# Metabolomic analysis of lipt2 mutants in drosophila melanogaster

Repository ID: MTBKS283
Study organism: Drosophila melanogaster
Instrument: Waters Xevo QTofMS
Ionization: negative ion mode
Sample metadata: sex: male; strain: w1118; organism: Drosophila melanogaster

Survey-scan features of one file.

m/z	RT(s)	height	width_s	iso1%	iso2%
110.971	934	3.0e0	7	-	-
98.938	934	1.4e1	5	-	-
234.984	934	9.1e0	5	-	-
75.007	934	7.8e0	8	-	-
276.991	934	6.1e0	6	-	-
148.059	934	6.1e0	10	-	-
162.983	934	5.1e0	6	-	-
179.060	935	8.1e0	3	-	-
84.988	935	5.1e0	4	-	-
82.947	935	4.1e0	3	-	-
245.188	935	2.0e0	7	-	-
307.018	936	8.4e0	7	-	-
770.503	936	7.0e0	6	-	-
60.018	936	6.0e0	4	-	-
862.492	936	4.1e0	6	-	-
83.016	936	4.1e0	6	-	-
113.987	937	1.5e1	10	-	-
143.107	937	5.1e0	6	-	-
180.007	937	2.0e0	4	-	-
757.500	937	9.0e0	4	-	-
91.001	938	1.3e1	8	-	-
572.470	938	1.0e1	3	-	-
200.173	939	7.3e0	4	-	-
305.018	939	4.1e0	5	-	-
582.513	939	1.4e1	4	-	-
774.525	939	5.1e0	6	-	-
94.981	939	4.6e0	4	-	-
194.988	940	6.1e0	4	-	-
83.016	940	4.1e0	6	-	-
585.480	940	2.0e0	6	-	-
157.117	941	6.1e0	5	-	-
68.996	941	4.1e0	6	-	-
717.550	944	4.1e0	4	-	-
110.978	944	4.1e0	8	-	-
125.037	945	7.1e0	6	-	-
75.011	945	4.1e0	6	-	-
96.956	945	3.0e0	8	-	-
105.020	946	9.1e0	5	-	-
121.027	946	6.1e0	11	-	-
877.509	946	4.1e0	4	-	-
197.010	947	1.3e1	4	-	-
157.086	947	5.1e0	11	-	-
113.990	948	1.5e1	6	-	-
465.344	948	1.1e1	7	-	-
98.938	948	1.0e1	4	-	-
148.057	948	4.5e0	6	-	-
830.591	948	1.2e1	2	-	-
291.008	948	8.1e0	6	-	-
212.976	948	6.1e0	6	-	-
87.043	948	5.1e0	6	-	-
347.205	948	5.1e0	4	-	-
61.015	949	3.0e0	5	-	-
403.260	950	8.1e0	4	-	-
114.992	950	6.1e0	18	-	-
83.016	950	5.1e0	6	-	-
104.956	950	5.1e0	6	-	-
126.936	951	8.2e0	4	-	-
111.029	951	6.1e0	8	-	-
328.219	951	2.0e0	8	-	-
460.330	952	1.4e1	22	-	-
157.122	952	7.1e0	8	-	-
75.011	953	5.1e0	11	-	-
84.948	953	5.1e0	4	-	-
684.542	953	4.1e0	4	-	-
104.949	953	3.0e0	9	-	-
143.108	953	7.6e0	12	-	-
179.056	953	7.1e0	6	-	-
661.517	954	1.2e1	4	-	-
124.050	954	4.1e0	3	-	-
153.008	954	2.0e0	6	-	-
143.430	954	2.0e0	8	-	-
60.017	955	6.1e0	6	-	-
135.038	955	4.1e0	12	-	-
116.971	955	3.0e0	8	-	-
194.985	955	1.2e1	5	-	-
307.225	955	7.1e0	7	-	-
143.025	957	1.2e1	4	-	-
669.543	957	5.1e0	8	-	-
234.979	957	9.1e0	6	-	-
227.200	957	6.1e0	10	-	-
113.212	958	3.0e0	5	-	-
316.950	959	1.1e1	6	-	-
926.625	959	2.0e0	8	-	-
479.350	960	1.2e1	6	-	-
465.354	960	1.0e1	8	-	-
101.026	960	3.0e0	9	-	-
115.041	960	6.1e0	13	-	-
699.517	960	5.7e0	7	-	-
398.944	960	3.5e0	4	-	-
145.044	960	3.0e0	6	-	-
384.947	961	8.1e0	4	-	-
166.992	961	6.5e0	3	-	-
818.572	961	5.1e0	6	-	-
728.553	961	4.1e0	4	-	-
194.989	962	1.3e1	12	-	-
740.544	962	1.1e1	5	-	-
323.222	962	7.1e0	6	-	-
403.256	962	6.1e0	6	-	-
285.266	962	9.1e0	6	-	-
148.067	962	4.3e0	8	-	-
